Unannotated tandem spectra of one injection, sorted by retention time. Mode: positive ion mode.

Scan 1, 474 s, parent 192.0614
WEAK (≤ 10 %): 68.9527 110.0089 123.9644 140.0300 169.0347
MEDIUM (10–30 %): 68.9827 82.0143 118.0349 146.0298 151.0352
STRONG (30–70 %): 86.9933 100.0248 105.0036
VERY STRONG (> 70 %): 128.0194

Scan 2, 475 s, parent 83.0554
WEAK (≤ 10 %): 51.8091 55.3898 59.5048 80.0152
MEDIUM (10–30 %): 67.0298
VERY STRONG (> 70 %): 56.0501

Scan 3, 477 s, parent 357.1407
WEAK (≤ 10 %): 67.0550 95.0495 119.0492 137.0598 144.0421 165.9786 175.0390 217.8593 325.1158
MEDIUM (10–30 %): 220.0579 221.0657
STRONG (30–70 %): 204.0631 206.0423
VERY STRONG (> 70 %): 357.1418

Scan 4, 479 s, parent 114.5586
WEAK (≤ 10 %): 67.0297 80.0349 100.0248
MEDIUM (10–30 %): 62.0245
VERY STRONG (> 70 %): 71.0297

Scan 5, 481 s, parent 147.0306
WEAK (≤ 10 %): 56.0582 91.0546 99.0036 122.0193
MEDIUM (10–30 %): 60.9872 64.9279 78.9976 97.0080 142.0255 147.0308
STRONG (30–70 %): 123.9645
VERY STRONG (> 70 %): 124.0151

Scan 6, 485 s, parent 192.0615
WEAK (≤ 10 %): 68.9527 105.0702 123.9645 169.0345
MEDIUM (10–30 %): 68.9827 82.0143 110.0090 118.0351 146.0298 151.0351
STRONG (30–70 %): 86.9932 100.0247 105.0036
VERY STRONG (> 70 %): 128.0194

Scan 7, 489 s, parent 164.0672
WEAK (≤ 10 %): 105.0372 136.0455 140.0298 141.0508
MEDIUM (10–30 %): 82.0143 123.0404
STRONG (30–70 %): 118.0351
VERY STRONG (> 70 %): 100.0247

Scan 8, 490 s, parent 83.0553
WEAK (≤ 10 %): 50.9362 50.9479
MEDIUM (10–30 %): 67.0297
VERY STRONG (> 70 %): 56.0502

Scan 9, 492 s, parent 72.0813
MEDIUM (10–30 %): 57.0580
STRONG (30–70 %): 55.0549
VERY STRONG (> 70 %): 72.0814

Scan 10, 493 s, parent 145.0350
WEAK (≤ 10 %): 75.0266 93.0371 99.0036 145.0351
MEDIUM (10–30 %): 60.9871 62.9297 78.9976 97.0080 121.9663
VERY STRONG (> 70 %): 122.0194

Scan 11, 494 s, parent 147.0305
WEAK (≤ 10 %): 56.0583 60.9871 99.0037 119.0857 142.0254
MEDIUM (10–30 %): 64.9279 78.9976 97.0080 123.9645 147.0308
VERY STRONG (> 70 %): 124.0151

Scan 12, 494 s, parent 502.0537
WEAK (≤ 10 %): 140.0020 177.0070 246.0835 314.9511 327.1048 355.9771
MEDIUM (10–30 %): 134.9965 158.9964 286.0782 304.0888 332.9618
STRONG (30–70 %): 56.9655 116.9861
VERY STRONG (> 70 %): 98.9758

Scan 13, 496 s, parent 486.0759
MEDIUM (10–30 %): 116.9857 131.0191 177.0065 182.1027 221.0506 316.9845
STRONG (30–70 %): 101.0087 134.9962 143.0190 158.9962 161.0295 288.1108
VERY STRONG (> 70 %): 119.0191 270.1006

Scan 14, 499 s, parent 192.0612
WEAK (≤ 10 %): 68.9527 110.0090 123.0141 123.9646 169.0345
MEDIUM (10–30 %): 68.9828 82.0143 105.0036 118.0351 146.0297 151.0352
STRONG (30–70 %): 86.9932 100.0247
VERY STRONG (> 70 %): 128.0194

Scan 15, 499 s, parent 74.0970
WEAK (≤ 10 %): 57.0341 57.0705
MEDIUM (10–30 %): 56.0501
VERY STRONG (> 70 %): 74.0970

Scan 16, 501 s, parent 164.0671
WEAK (≤ 10 %): 105.0371 136.0454 140.0298
MEDIUM (10–30 %): 82.0143 123.0405 141.0508
STRONG (30–70 %): 118.0351
VERY STRONG (> 70 %): 100.0247

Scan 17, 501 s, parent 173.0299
WEAK (≤ 10 %): 60.9871 78.9976 80.9932 90.9037 104.0090 145.0352 173.0300
MEDIUM (10–30 %): 97.0080 132.0036
STRONG (30–70 %): 99.0037
VERY STRONG (> 70 %): 122.0194 150.0142

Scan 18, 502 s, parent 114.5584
WEAK (≤ 10 %): 67.0297 69.0705 79.0548 80.0349 100.0247
MEDIUM (10–30 %): 62.0245
VERY STRONG (> 70 %): 71.0297

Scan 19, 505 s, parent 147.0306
WEAK (≤ 10 %): 55.0549 56.0582 99.0036 122.0194 142.0253
MEDIUM (10–30 %): 60.9871 64.9279 78.9976 97.0080 123.9645 147.0309
VERY STRONG (> 70 %): 124.0151

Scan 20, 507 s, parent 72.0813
MEDIUM (10–30 %): 57.0580
STRONG (30–70 %): 55.0549
VERY STRONG (> 70 %): 72.0814

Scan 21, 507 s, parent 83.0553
WEAK (≤ 10 %): 61.9484 67.0296
VERY STRONG (> 70 %): 56.0501

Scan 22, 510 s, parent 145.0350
WEAK (≤ 10 %): 75.0267 93.0371 99.0037 145.0352
MEDIUM (10–30 %): 60.9871 62.9297 78.9976 97.0080 121.9663
VERY STRONG (> 70 %): 122.0195

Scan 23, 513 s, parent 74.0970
WEAK (≤ 10 %): 57.0342 57.0705
MEDIUM (10–30 %): 56.0501
VERY STRONG (> 70 %): 74.0970

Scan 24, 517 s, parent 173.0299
WEAK (≤ 10 %): 60.9871 78.9976 80.9932 90.9037 104.0090 145.0351
MEDIUM (10–30 %): 97.0080 132.0037 173.0300
STRONG (30–70 %): 99.0037
VERY STRONG (> 70 %): 122.0194 150.0141

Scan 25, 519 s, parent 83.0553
WEAK (≤ 10 %): 54.7194 61.6380 70.2300
MEDIUM (10–30 %): 67.0297
VERY STRONG (> 70 %): 56.0501

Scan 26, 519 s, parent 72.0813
MEDIUM (10–30 %): 57.0580
STRONG (30–70 %): 55.0549
VERY STRONG (> 70 %): 72.0814

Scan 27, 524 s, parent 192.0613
WEAK (≤ 10 %): 133.0683
MEDIUM (10–30 %): 68.9827 71.9908 82.0143 86.9932 110.0090 118.0351 146.0298 151.0352
STRONG (30–70 %): 100.0247 105.0036 128.0530
VERY STRONG (> 70 %): 69.0705 128.0194

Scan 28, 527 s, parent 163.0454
WEAK (≤ 10 %): 57.0706 89.0602 97.0080 122.0193 138.0341 145.1012
STRONG (30–70 %): 163.0457
VERY STRONG (> 70 %): 140.0298

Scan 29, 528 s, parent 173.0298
WEAK (≤ 10 %): 78.9976 80.9932 90.9037 104.0090 145.0352 173.0301
MEDIUM (10–30 %): 60.9871 97.0080 132.0037
STRONG (30–70 %): 99.0037
VERY STRONG (> 70 %): 122.0195 150.0142

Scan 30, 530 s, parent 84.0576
WEAK (≤ 10 %): 50.9495 67.0297
MEDIUM (10–30 %): 56.0501
VERY STRONG (> 70 %): 84.0562

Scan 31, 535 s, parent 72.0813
WEAK (≤ 10 %): 53.0393
MEDIUM (10–30 %): 57.0580
STRONG (30–70 %): 55.0549
VERY STRONG (> 70 %): 72.0814

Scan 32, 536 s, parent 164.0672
WEAK (≤ 10 %): 105.0371 136.0454 140.0297 141.0508
MEDIUM (10–30 %): 82.0143 123.0404
STRONG (30–70 %): 118.0351
VERY STRONG (> 70 %): 100.0247

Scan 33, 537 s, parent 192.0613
WEAK (≤ 10 %): 68.9527 69.0705 110.0089 123.9644 169.0346
MEDIUM (10–30 %): 68.9827 82.0143 86.9932 118.0351 146.0297 151.0351
STRONG (30–70 %): 100.0247 105.0036
VERY STRONG (> 70 %): 128.0194

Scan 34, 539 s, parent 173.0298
WEAK (≤ 10 %): 60.9871 78.9976 80.9932 90.9036 104.0089 145.0351
MEDIUM (10–30 %): 97.0080 132.0036 173.0301
STRONG (30–70 %): 99.0036
VERY STRONG (> 70 %): 122.0194 150.0141

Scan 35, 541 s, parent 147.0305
WEAK (≤ 10 %): 56.0582 60.9871 105.9540 122.0194
MEDIUM (10–30 %): 64.9279 78.9976 97.0080 123.9645 142.0253 147.0308
VERY STRONG (> 70 %): 124.0151

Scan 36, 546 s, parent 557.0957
WEAK (≤ 10 %): 134.9965 140.0018 158.9964 177.0070 242.0883 314.9507 341.1201 355.9778
MEDIUM (10–30 %): 318.1044 332.9618
STRONG (30–70 %): 56.9655 116.9862 300.0938
VERY STRONG (> 70 %): 98.9758

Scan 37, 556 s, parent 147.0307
WEAK (≤ 10 %): 56.0582 99.0037 122.0193 142.0255
MEDIUM (10–30 %): 60.9871 78.9976 97.0080 147.0308
STRONG (30–70 %): 64.9279 123.9645
VERY STRONG (> 70 %): 124.0151

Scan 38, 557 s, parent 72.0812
MEDIUM (10–30 %): 57.0580
STRONG (30–70 %): 55.0549
VERY STRONG (> 70 %): 72.0814

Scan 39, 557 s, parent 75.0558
MEDIUM (10–30 %): 57.0454
STRONG (30–70 %): 58.0294
VERY STRONG (> 70 %): 75.0559

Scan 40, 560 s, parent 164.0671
WEAK (≤ 10 %): 136.0455 140.0298
MEDIUM (10–30 %): 82.0143 123.0404 141.0508
STRONG (30–70 %): 118.0351
VERY STRONG (> 70 %): 100.0247

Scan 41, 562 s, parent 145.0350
WEAK (≤ 10 %): 75.0266 93.0370 99.0036 104.0090 145.0352
MEDIUM (10–30 %): 60.9871 62.9297 78.9975 97.0080 121.9663
VERY STRONG (> 70 %): 122.0194

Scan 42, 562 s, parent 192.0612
WEAK (≤ 10 %): 68.9526 110.0089 118.0351 123.0141 169.0346 174.1358
MEDIUM (10–30 %): 68.9828 82.0143 146.0297 151.0352
STRONG (30–70 %): 86.9932 100.0247 105.0036
VERY STRONG (> 70 %): 128.0194

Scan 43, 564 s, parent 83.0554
WEAK (≤ 10 %): 57.2726 63.8912 64.8210 66.2248 68.7600 70.8437
MEDIUM (10–30 %): 67.0297
VERY STRONG (> 70 %): 56.0501

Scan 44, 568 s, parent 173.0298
WEAK (≤ 10 %): 60.9871 80.9932 90.9037 104.0089 145.0351
MEDIUM (10–30 %): 78.9976 97.0080 132.0036 173.0300
STRONG (30–70 %): 99.0037
VERY STRONG (> 70 %): 122.0194 150.0142

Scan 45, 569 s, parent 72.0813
MEDIUM (10–30 %): 57.0580
STRONG (30–70 %): 55.0549
VERY STRONG (> 70 %): 72.0814

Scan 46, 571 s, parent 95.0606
WEAK (≤ 10 %): 67.0549 81.0338
MEDIUM (10–30 %): 63.0233
VERY STRONG (> 70 %): 72.0285

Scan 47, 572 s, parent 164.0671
WEAK (≤ 10 %): 105.0372 136.0455
MEDIUM (10–30 %): 82.0143 123.0405 141.0508
STRONG (30–70 %): 118.0351
VERY STRONG (> 70 %): 100.0247

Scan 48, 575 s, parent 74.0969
WEAK (≤ 10 %): 57.0342 57.0705 59.0190
MEDIUM (10–30 %): 56.0501
VERY STRONG (> 70 %): 74.0970

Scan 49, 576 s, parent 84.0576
WEAK (≤ 10 %): 63.9498 67.0297 73.0107
MEDIUM (10–30 %): 56.0501
VERY STRONG (> 70 %): 84.0561

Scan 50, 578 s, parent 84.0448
WEAK (≤ 10 %): 67.0297
MEDIUM (10–30 %): 56.0501
VERY STRONG (> 70 %): 84.0449

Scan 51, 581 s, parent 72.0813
WEAK (≤ 10 %): 53.0393
MEDIUM (10–30 %): 57.0580
STRONG (30–70 %): 55.0549
VERY STRONG (> 70 %): 72.0814

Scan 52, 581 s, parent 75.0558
MEDIUM (10–30 %): 57.0454
STRONG (30–70 %): 58.0294
VERY STRONG (> 70 %): 75.0559

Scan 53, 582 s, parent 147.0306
WEAK (≤ 10 %): 56.0582 99.0037 122.0193
MEDIUM (10–30 %): 60.9871 64.9279 78.9976 97.0080 123.9645 142.0255 147.0308
VERY STRONG (> 70 %): 124.0151

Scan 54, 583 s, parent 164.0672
WEAK (≤ 10 %): 136.0455
MEDIUM (10–30 %): 82.0143 123.0405 141.0508
STRONG (30–70 %): 118.0351
VERY STRONG (> 70 %): 100.0247

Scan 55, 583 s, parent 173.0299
WEAK (≤ 10 %): 78.9976 80.9932 90.9037 97.0080 104.0090 145.0352 173.0301
MEDIUM (10–30 %): 60.9871 132.0036
STRONG (30–70 %): 99.0037
VERY STRONG (> 70 %): 122.0194 150.0142

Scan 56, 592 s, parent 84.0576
WEAK (≤ 10 %): 67.0297 72.9090
MEDIUM (10–30 %): 56.0502
VERY STRONG (> 70 %): 84.0562

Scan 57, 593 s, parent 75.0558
WEAK (≤ 10 %): 61.9348 62.2759 65.0010
MEDIUM (10–30 %): 57.0454
STRONG (30–70 %): 58.0294
VERY STRONG (> 70 %): 75.0559

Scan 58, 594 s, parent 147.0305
WEAK (≤ 10 %): 56.0582 60.9871 99.0037 122.0194 142.0254
MEDIUM (10–30 %): 64.9279 78.9976 97.0080 123.9645 147.0308
VERY STRONG (> 70 %): 124.0151

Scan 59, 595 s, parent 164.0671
WEAK (≤ 10 %): 136.0455
MEDIUM (10–30 %): 82.0143 123.0405 141.0509
STRONG (30–70 %): 118.0352
VERY STRONG (> 70 %): 100.0248

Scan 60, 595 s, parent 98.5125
WEAK (≤ 10 %): 61.0444
MEDIUM (10–30 %): 57.0455 70.0659
VERY STRONG (> 70 %): 56.0502

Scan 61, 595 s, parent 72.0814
MEDIUM (10–30 %): 57.0580
STRONG (30–70 %): 55.0549
VERY STRONG (> 70 %): 72.0814

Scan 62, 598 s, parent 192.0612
WEAK (≤ 10 %): 68.9527 123.0140 123.0404 169.0346
MEDIUM (10–30 %): 68.9828 82.0143 86.9932 105.0036 110.0090 118.0351 146.0298 151.0353
STRONG (30–70 %): 100.0247
VERY STRONG (> 70 %): 128.0194

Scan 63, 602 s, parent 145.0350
WEAK (≤ 10 %): 75.0267 93.0372 103.9559 104.0090 140.0296 145.0352
MEDIUM (10–30 %): 60.9871 62.9297 78.9976 97.0080
STRONG (30–70 %): 121.9663
VERY STRONG (> 70 %): 122.0194

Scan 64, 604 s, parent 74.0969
WEAK (≤ 10 %): 50.0497 57.0342 57.0705
MEDIUM (10–30 %): 56.0501
VERY STRONG (> 70 %): 74.0970

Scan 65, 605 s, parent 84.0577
WEAK (≤ 10 %): 67.0296 78.8904
MEDIUM (10–30 %): 56.0501
VERY STRONG (> 70 %): 84.0562

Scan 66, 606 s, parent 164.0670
WEAK (≤ 10 %): 136.0455
MEDIUM (10–30 %): 82.0143 123.0405 141.0508
STRONG (30–70 %): 118.0351
VERY STRONG (> 70 %): 100.0247

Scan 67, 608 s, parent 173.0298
WEAK (≤ 10 %): 60.9871 78.9976 90.9037 97.0080 104.0090 145.0352 173.0301
MEDIUM (10–30 %): 80.9932 132.0037
STRONG (30–70 %): 99.0037
VERY STRONG (> 70 %): 122.0194 150.0142

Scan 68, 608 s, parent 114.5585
WEAK (≤ 10 %): 80.0350 94.0455 100.0247
MEDIUM (10–30 %): 62.0244
VERY STRONG (> 70 %): 71.0297

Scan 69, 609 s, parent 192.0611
WEAK (≤ 10 %): 68.9527 123.0141 123.0406 169.0346
MEDIUM (10–30 %): 68.9828 82.0143 86.9932 105.0036 110.0090 118.0351 146.0298 151.0352
STRONG (30–70 %): 100.0247
VERY STRONG (> 70 %): 128.0194

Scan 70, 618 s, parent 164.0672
WEAK (≤ 10 %): 136.0455
MEDIUM (10–30 %): 82.0143 123.0405 141.0508
STRONG (30–70 %): 118.0351
VERY STRONG (> 70 %): 100.0247

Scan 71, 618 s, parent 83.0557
WEAK (≤ 10 %): 54.0628 60.0587 67.0297
VERY STRONG (> 70 %): 56.0501

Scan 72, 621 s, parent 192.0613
WEAK (≤ 10 %): 68.9433 68.9528 118.0351 123.0140 169.0346
MEDIUM (10–30 %): 68.9828 82.0143 105.0036 110.0089 146.0298 151.0352
STRONG (30–70 %): 86.9932 100.0247
VERY STRONG (> 70 %): 128.0194

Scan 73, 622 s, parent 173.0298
WEAK (≤ 10 %): 78.9976 90.9037 104.0089 145.0352 149.9403
MEDIUM (10–30 %): 60.9871 80.9932 97.0080 132.0036 173.0301
STRONG (30–70 %): 99.0037
VERY STRONG (> 70 %): 122.0194 150.0142

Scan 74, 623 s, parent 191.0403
WEAK (≤ 10 %): 139.9821 163.0456 167.0553 191.0406
MEDIUM (10–30 %): 59.0499 108.9045 116.9665 122.0194 138.0342 150.0141 167.9771 169.0343
STRONG (30–70 %): 168.0246
VERY STRONG (> 70 %): 140.0297

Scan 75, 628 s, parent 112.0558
WEAK (≤ 10 %): 59.9310 70.0406 79.9973 84.0561 99.0407 112.0561
MEDIUM (10–30 %): 98.0077 100.0248
STRONG (30–70 %): 70.0657 80.0350 89.0401
VERY STRONG (> 70 %): 89.0025

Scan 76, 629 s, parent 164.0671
WEAK (≤ 10 %): 136.0455
MEDIUM (10–30 %): 82.0143 123.0405 141.0508
STRONG (30–70 %): 118.0351
VERY STRONG (> 70 %): 100.0247

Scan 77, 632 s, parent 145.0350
WEAK (≤ 10 %): 75.0267 93.0370 103.9558 104.0088 120.0237 145.0351
MEDIUM (10–30 %): 60.9871 78.9976 97.0080
STRONG (30–70 %): 62.9297 121.9663
VERY STRONG (> 70 %): 122.0194

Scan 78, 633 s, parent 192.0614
WEAK (≤ 10 %): 68.9433 68.9527 123.0140 123.0404
MEDIUM (10–30 %): 68.9827 82.0143 86.9932 110.0089 118.0350 146.0298 151.0352
STRONG (30–70 %): 100.0247 105.0036
VERY STRONG (> 70 %): 128.0194

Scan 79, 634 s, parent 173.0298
WEAK (≤ 10 %): 60.9871 78.9976 80.9932 90.9037 97.0080 104.0089 145.0351 149.9404 173.0300
MEDIUM (10–30 %): 132.0036
STRONG (30–70 %): 99.0037
VERY STRONG (> 70 %): 122.0194 150.0142

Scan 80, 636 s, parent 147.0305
WEAK (≤ 10 %): 60.9871 99.0036 122.0193
MEDIUM (10–30 %): 78.9976 97.0080 142.0255 147.0308
STRONG (30–70 %): 64.9279 123.9645
VERY STRONG (> 70 %): 124.0151

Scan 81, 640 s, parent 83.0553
WEAK (≤ 10 %): 50.7019 50.7933 68.0716 77.4265 79.3767 81.3082
MEDIUM (10–30 %): 67.0297
VERY STRONG (> 70 %): 56.0501

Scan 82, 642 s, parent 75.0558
MEDIUM (10–30 %): 57.0454
STRONG (30–70 %): 58.0294
VERY STRONG (> 70 %): 75.0559

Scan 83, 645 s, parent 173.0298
WEAK (≤ 10 %): 60.9871 78.9976 80.9932 90.9037 104.0090 149.9403
MEDIUM (10–30 %): 97.0080 132.0037 145.0352 173.0301
STRONG (30–70 %): 99.0037
VERY STRONG (> 70 %): 122.0194 150.0142

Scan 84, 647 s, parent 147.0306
WEAK (≤ 10 %): 55.0549 60.9871 99.0036 105.9541 122.0195
MEDIUM (10–30 %): 78.9976 97.0081 142.0255 147.0308
STRONG (30–70 %): 64.9279 123.9645
VERY STRONG (> 70 %): 124.0151

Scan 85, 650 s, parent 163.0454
WEAK (≤ 10 %): 57.0705 78.9976 89.0602 97.0081 122.0194 135.0805 138.0341
STRONG (30–70 %): 107.0495 163.0457
VERY STRONG (> 70 %): 140.0298

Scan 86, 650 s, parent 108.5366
WEAK (≤ 10 %): 80.1101 88.9530 91.0546
MEDIUM (10–30 %): 70.9424 93.0577
STRONG (30–70 %): 77.0017
VERY STRONG (> 70 %): 86.0069

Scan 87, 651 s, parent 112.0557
WEAK (≤ 10 %): 59.9310 79.9973 84.0562 99.0407 100.9573 101.0255 112.0561 112.0591
MEDIUM (10–30 %): 98.0077
STRONG (30–70 %): 70.0657 80.0349 89.0402 100.0247
VERY STRONG (> 70 %): 89.0025

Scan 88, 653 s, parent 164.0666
WEAK (≤ 10 %): 136.0455
MEDIUM (10–30 %): 82.0143 123.0405 141.0508
STRONG (30–70 %): 118.0351
VERY STRONG (> 70 %): 100.0248

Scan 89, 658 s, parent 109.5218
WEAK (≤ 10 %): 74.9982 90.9481
MEDIUM (10–30 %): 72.9377
STRONG (30–70 %): 77.9993
VERY STRONG (> 70 %): 87.0046

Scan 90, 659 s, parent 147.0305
WEAK (≤ 10 %): 99.0036 122.0195
MEDIUM (10–30 %): 60.9871 78.9976 97.0080 142.0254 147.0308
STRONG (30–70 %): 64.9279 123.9645
VERY STRONG (> 70 %): 124.0150

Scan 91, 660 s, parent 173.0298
WEAK (≤ 10 %): 60.9871 78.9976 80.9932 90.9037 104.0090 145.0352
MEDIUM (10–30 %): 97.0080 132.0037 173.0301
STRONG (30–70 %): 99.0037
VERY STRONG (> 70 %): 122.0195 150.0142

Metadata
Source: Arabidopsis thaliana
Instrument: Q Exactive
This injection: material: leaves; setting: far-red enriched light; method: C18 reverse phase, positive ESI, Q Exactive; time: 0 h after wounding; genotype: wild type (Col); extract: methanol-water (1:1); treatment: wounding
Study: Athaliana WT mutant 0-6h positive mode
